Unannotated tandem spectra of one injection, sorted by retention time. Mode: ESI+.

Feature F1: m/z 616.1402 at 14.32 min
1. 357.0677   1000
2. 358.0667   990
3. 613.1742   917
4. 616.1387   900
5. 356.0690   643
6. 614.1722   522
7. 285.0118   418
8. 239.0954   347
9. 421.9937   337
10. 355.0626   316
11. 241.0900   304
12. 287.0046   302
13. 288.0028   302
14. 301.0577   279
15. 149.0442   272
16. 268.0003   260
17. 286.0095   260
18. 240.0923   258
19. 359.0658   256
20. 299.0573   254
21. 223.0819   235
22. 580.1238   222
23. 302.0571   220
24. 300.0593   214
25. 221.0843   208
26. 376.0742   206
27. 420.9849   198
28. 268.9971   195

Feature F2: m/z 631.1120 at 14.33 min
1. 631.1122   1000
2. 610.1859   40
3. 559.5086   35
4. 536.9087   26
5. 489.0595   25
6. 539.9335   25
7. 612.1725   25
8. 355.0952   23
9. 402.7315   19
10. 628.4344   19
11. 629.2421   18
12. 115.0716   16
13. 169.0516   16
14. 489.0202   16
15. 628.7670   16
16. 308.8204   15
17. 285.0663   15
18. 295.8946   15
19. 463.1608   15
20. 235.9549   14
21. 457.9417   14
22. 469.1234   14
23. 495.8848   14
24. 616.3098   14
25. 465.3078   13
26. 500.2216   13
27. 538.9255   13
28. 621.3808   13

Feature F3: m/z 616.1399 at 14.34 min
1. 613.1854   1000
2. 357.0676   970
3. 358.0665   709
4. 616.1329   571
5. 614.1772   510
6. 287.0055   484
7. 356.0685   386
8. 239.0929   356
9. 301.0568   353
10. 355.0693   344
11. 285.0117   306
12. 359.0643   278
13. 241.0913   258
14. 302.0608   235
15. 286.0132   232
16. 403.9880   219
17. 167.0497   213
18. 225.0405   213
19. 268.9971   211
20. 288.0072   201
21. 300.0629   199
22. 493.0513   196
23. 149.0422   191
24. 299.0593   180
25. 581.1236   173
26. 266.9958   157
27. 150.0440   152
28. 375.0810   145

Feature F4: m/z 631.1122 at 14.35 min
1. 631.1116   1000
2. 613.1729   30
3. 223.0607   26
4. 430.9953   26
5. 294.2298   24
6. 373.9491   19
7. 628.7616   19
8. 184.8912   17
9. 251.1264   17
10. 429.2669   16
11. 459.0298   15
12. 560.4998   15
13. 610.2039   15
14. 317.8579   14
15. 589.9895   14
16. 342.0140   14
17. 629.3906   14
18. 370.9531   13
19. 495.8865   13
20. 611.1888   13
21. 612.1523   13
22. 376.0942   12
23. 466.9302   12
24. 475.9588   12
25. 496.8693   12
26. 498.9388   12
27. 547.0212   12
28. 616.1428   12

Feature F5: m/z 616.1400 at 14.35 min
1. 357.0692   1000
2. 358.0653   936
3. 616.1387   918
4. 614.1829   661
5. 613.1852   633
6. 359.0657   507
7. 285.0076   497
8. 287.0040   468
9. 355.0662   464
10. 299.0605   421
11. 301.0591   401
12. 239.0955   363
13. 356.0685   363
14. 286.0079   302
15. 300.0617   284
16. 241.0909   257
17. 375.0763   230
18. 167.0515   228
19. 612.1849   183
20. 222.0800   177
21. 240.0974   158
22. 419.9902   156
23. 91.0569   154
24. 149.0435   154
25. 403.9756   150
26. 268.9981   144
27. 302.0681   138
28. 418.0367   135

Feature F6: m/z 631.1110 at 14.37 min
1. 631.1115   1000
2. 293.9016   83
3. 195.9730   82
4. 610.1772   65
5. 87.9743   51
6. 559.5156   49
7. 251.1387   47
8. 510.8037   43
9. 537.2050   42
10. 452.9684   39
11. 616.1466   38
12. 520.9995   35
13. 328.9828   32
14. 236.9796   31
15. 409.0033   29
16. 464.9300   29
17. 210.9215   26
18. 293.8612   26
19. 349.7962   25
20. 566.9354   25
21. 295.8964   24
22. 466.9694   24
23. 627.8545   24
24. 496.1081   22
25. 504.8457   22
26. 540.9776   22
27. 541.9122   22
28. 612.1910   22

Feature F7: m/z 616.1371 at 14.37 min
1. 357.0664   1000
2. 358.0711   970
3. 613.1836   966
4. 356.0701   776
5. 239.0923   426
6. 301.0583   392
7. 616.1337   392
8. 614.1852   376
9. 581.1144   358
10. 286.0057   354
11. 302.0554   342
12. 387.9500   335
13. 240.0903   327
14. 149.0425   323
15. 299.0584   300
16. 288.0065   293
17. 420.9894   278
18. 269.9875   274
19. 300.0580   255
20. 282.0471   236
21. 373.0995   228
22. 359.0657   213
23. 241.0969   209
24. 285.0081   201
25. 421.9883   194
26. 221.0826   186
27. 360.0665   179
28. 420.0005   171

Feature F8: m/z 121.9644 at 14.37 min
1. 121.9640   1000
2. 121.0569   29

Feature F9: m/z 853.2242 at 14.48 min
1. 853.2222   1000
2. 372.1024   118
3. 285.0049   113
4. 359.0291   92
5. 356.0538   83
6. 357.0736   81
7. 371.0991   81
8. 310.8461   79
9. 578.9105   73
10. 355.0548   69
11. 225.0425   66
12. 201.0972   64
13. 808.0199   64
14. 629.4827   62
15. 132.9837   58
16. 140.0598   58
17. 167.0568   58
18. 238.9767   58
19. 655.9251   56
20. 851.5814   56
21. 688.7397   54
22. 785.5034   54
23. 287.0059   51
24. 284.0264   49
25. 430.9935   49
26. 831.4977   49
27. 207.0480   47
28. 313.1981   47

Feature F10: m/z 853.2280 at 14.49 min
1. 853.2318   1000
2. 373.1147   85
3. 355.0682   57
4. 357.0696   57
5. 372.1024   54
6. 445.1330   51
7. 371.1020   42
8. 447.1131   41
9. 508.8727   35
10. 317.8726   34
11. 284.9991   33
12. 851.5211   33
13. 267.0047   32
14. 297.0786   31
15. 374.1066   31
16. 250.0240   29
17. 838.3568   29
18. 359.0493   28
19. 330.1554   27
20. 842.2781   27
21. 225.0461   26
22. 383.9026   26
23. 281.0519   25
24. 164.9435   24
25. 237.9551   24
26. 373.0826   24
27. 735.8939   24
28. 529.9130   23

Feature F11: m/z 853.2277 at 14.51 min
1. 853.2260   1000
2. 371.1021   99
3. 355.0670   97
4. 372.1066   51
5. 429.0895   47
6. 807.9832   40
7. 447.1128   40
8. 373.0966   39
9. 448.1217   37
10. 285.0074   35
11. 299.0494   35
12. 300.0769   32
13. 195.9708   27
14. 734.8234   27
15. 301.0674   25
16. 742.8670   24
17. 167.0541   21
18. 286.0081   21
19. 446.1258   21
20. 572.3413   20
21. 537.8831   20
22. 838.6291   19
23. 267.0041   18
24. 287.0040   18
25. 121.0596   18
26. 414.8739   18
27. 505.1250   18
28. 728.6843   18

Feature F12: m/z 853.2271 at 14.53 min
1. 853.2279   1000
2. 371.0986   93
3. 373.0989   71
4. 372.1033   51
5. 447.1105   47
6. 356.0668   44
7. 299.0627   39
8. 297.0806   31
9. 269.0017   30
10. 446.1122   30
11. 267.9964   29
12. 281.0529   27
13. 235.9669   25
14. 225.0426   23
15. 355.0703   22
16. 300.0679   19
17. 758.8969   19
18. 285.0080   18
19. 101.0688   18
20. 356.2863   18
21. 574.9839   17
22. 625.8730   17
23. 765.8549   17
24. 300.0509   16
25. 356.0338   16
26. 167.0547   15
27. 227.0429   15
28. 301.0742   15

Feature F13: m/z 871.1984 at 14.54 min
1. 869.1998   1000
2. 871.1978   681
3. 193.9813   128
4. 235.9635   117
5. 776.3524   114
6. 598.2770   110
7. 666.8466   110
8. 867.6292   110
9. 215.9966   106
10. 170.0383   92
11. 409.9505   92
12. 430.9060   92
13. 410.8924   88
14. 598.8337   88
15. 813.0466   88
16. 147.0213   84
17. 379.9229   81
18. 541.9241   81
19. 625.2594   81
20. 682.8419   81
21. 485.8089   73
22. 531.3003   73
23. 556.8773   73
24. 282.9373   70
25. 317.8807   70
26. 655.9395   70
27. 802.8090   70
28. 820.8501   70

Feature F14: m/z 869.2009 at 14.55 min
1. 869.1973   1000
2. 357.0780   107
3. 299.9153   101
4. 439.9117   98
5. 577.7286   98
6. 703.3192   98
7. 381.8922   89
8. 709.8261   89
9. 530.1326   86
10. 610.3838   83
11. 694.8146   80
12. 456.8881   77
13. 691.8307   77
14. 207.0418   74
15. 679.8275   74
16. 311.9077   71
17. 743.4611   71
18. 455.8822   68
19. 634.8547   68
20. 727.9169   68
21. 739.9096   68
22. 854.8456   68
23. 448.9156   64
24. 596.9092   64
25. 740.1264   64
26. 317.8696   61
27. 353.9229   58
28. 781.8477   58

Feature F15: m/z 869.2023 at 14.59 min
1. 869.2017   1000
2. 235.9625   114
3. 226.9540   70
4. 483.9028   65
5. 544.9190   58
6. 652.8352   58
7. 408.9339   56
8. 442.8543   56
9. 430.9078   53
10. 90.9736   51
11. 518.9416   51
12. 285.9427   47
13. 712.3314   46
14. 495.9007   44
15. 632.8505   44
16. 218.9101   42
17. 389.9073   40
18. 620.7958   40
19. 730.8965   40
20. 267.9909   39
21. 507.9249   39
22. 865.6024   37
23. 140.0655   35
24. 236.9555   35
25. 476.9274   35
26. 556.8413   35
27. 729.8864   35
28. 742.7963   35

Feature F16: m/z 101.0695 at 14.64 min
1. 101.0687   1000
2. 98.0058   376
3. 99.0040   142
4. 88.9981   85
5. 94.9417   78

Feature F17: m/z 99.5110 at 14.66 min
1. 97.0082   1000
2. 88.0028   478
3. 98.0056   343
4. 89.0014   266
5. 83.9971   58
6. 78.9980   47
7. 90.0046   25
8. 82.0644   24
9. 92.9448   24
10. 74.9379   21

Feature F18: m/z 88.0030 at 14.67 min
1. 77.4979   1000
2. 84.0031   519
3. 74.9363   327
4. 77.6651   212

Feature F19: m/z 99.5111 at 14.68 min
1. 97.0085   1000
2. 88.0030   439
3. 98.0058   262
4. 89.0006   159
5. 79.0010   73
6. 79.9981   27
7. 90.0007   27
8. 88.0743   24

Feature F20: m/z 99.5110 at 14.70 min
1. 97.0087   1000
2. 88.0025   374
3. 98.0049   148
4. 89.0017   112
5. 86.9998   100
6. 83.9902   62
7. 97.9871   57
8. 94.9408   36
9. 78.9981   32

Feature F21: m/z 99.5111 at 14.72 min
1. 97.0078   1000
2. 88.0022   430
3. 87.0011   246
4. 98.0051   221
5. 96.0085   193
6. 97.0263   168
7. 89.0032   99
8. 77.9973   90
9. 79.9959   45
10. 74.9372   35
11. 92.9467   34

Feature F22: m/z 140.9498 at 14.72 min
1. 140.9496   1000
2. 105.9549   109
3. 128.9493   97
4. 116.9833   90
5. 106.9433   79
6. 118.9684   79
7. 113.9643   76
8. 131.9738   67
9. 98.9390   62
10. 120.9423   58
11. 126.9391   58
12. 127.0172   58
13. 98.9735   55
14. 97.9733   53
15. 116.9359   51
16. 131.9328   51
17. 97.9899   44
18. 121.9699   44
19. 131.9473   44

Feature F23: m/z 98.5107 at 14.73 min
1. 87.0030   1000
2. 96.0081   800
3. 97.0089   311
4. 77.9977   82
5. 88.0042   59
6. 90.0203   27
7. 90.9453   27
8. 78.9953   26
9. 86.0066   26
10. 90.0068   22
11. 95.0112   22
12. 79.9962   21

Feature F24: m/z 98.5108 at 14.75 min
1. 87.0028   1000
2. 96.0087   627
3. 97.0040   55
4. 88.0040   52
5. 89.9651   49
6. 77.9987   47
7. 95.0127   43
8. 79.0003   40
9. 86.0036   26
10. 90.9459   26
11. 90.9823   25
12. 92.9528   20

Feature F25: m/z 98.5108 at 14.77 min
1. 87.0028   1000
2. 96.0079   866
3. 97.0069   289
4. 77.9985   125
5. 88.0031   71
6. 86.0033   48
7. 88.0273   42
8. 90.9453   40
9. 95.0112   36
10. 89.8945   33

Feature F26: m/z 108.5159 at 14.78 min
1. 87.0033   1000
2. 96.0086   630
3. 106.0330   122
4. 86.0052   120
5. 97.9923   70
6. 105.0126   61
7. 88.9563   45
8. 87.0350   40
9. 92.8800   40
10. 97.0271   40
11. 85.0080   34
12. 87.1203   34
13. 88.0032   33
14. 98.0270   32
15. 76.9994   29
16. 94.0096   29
17. 95.0002   29
18. 98.0114   29
19. 77.9959   27
20. 90.9461   23
21. 99.8916   21
22. 99.9448   21

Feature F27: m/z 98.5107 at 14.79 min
1. 87.0028   1000
2. 96.0080   732
3. 77.9977   175
4. 88.0214   87
5. 88.0036   64
6. 97.0106   57
7. 87.1020   32
8. 78.9968   24
9. 90.9411   23

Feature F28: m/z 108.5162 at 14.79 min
1. 87.0034   1000
2. 96.0072   625
3. 86.0053   222
4. 97.0289   123
5. 77.9971   95
6. 90.9445   95
7. 106.0361   70
8. 105.0107   68
9. 95.0111   61
10. 99.0103   61
11. 88.0298   59
12. 90.9025   55
13. 82.9364   49
14. 85.0517   45
15. 99.9477   40
16. 85.0068   38
17. 86.8982   34
18. 87.0972   34

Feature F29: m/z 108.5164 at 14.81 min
1. 87.0026   1000
2. 96.0080   768
3. 97.0272   469
4. 106.0325   259
5. 77.9983   225
6. 86.0048   115
7. 98.0112   90
8. 99.9469   90
9. 95.0096   64
10. 76.9999   54
11. 94.0104   44
12. 81.9249   37
13. 105.0342   37
14. 105.0159   29

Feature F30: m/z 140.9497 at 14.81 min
1. 140.9501   1000
2. 85.9427   113
3. 116.9869   105
4. 119.0140   105
5. 118.9415   97
6. 102.9412   93
7. 113.9598   89
8. 82.0227   85
9. 90.9445   81
10. 98.9759   81
11. 117.9265   81
12. 95.9697   65
13. 131.9704   53

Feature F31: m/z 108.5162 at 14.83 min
1. 87.0022   1000
2. 96.0082   817
3. 106.0313   512
4. 77.9960   460
5. 97.0256   456
6. 98.0133   190
7. 86.0085   167
8. 100.9404   159

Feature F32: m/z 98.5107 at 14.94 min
1. 87.0026   1000
2. 96.0073   679
3. 77.9991   57
4. 90.9469   56
5. 86.0039   53
6. 97.0075   51
7. 76.9965   24
8. 91.0128   23
9. 82.9953   22

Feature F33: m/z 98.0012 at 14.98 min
1. 87.0035   1000
2. 77.9967   138
3. 96.0107   129
4. 90.9467   108
5. 98.0027   90
6. 81.9984   63
7. 92.9480   54

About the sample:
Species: Citrus sinensis
MS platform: maXis 4G
Material: leaf
Extract: ethanol
Strain: Valencia orange
Title: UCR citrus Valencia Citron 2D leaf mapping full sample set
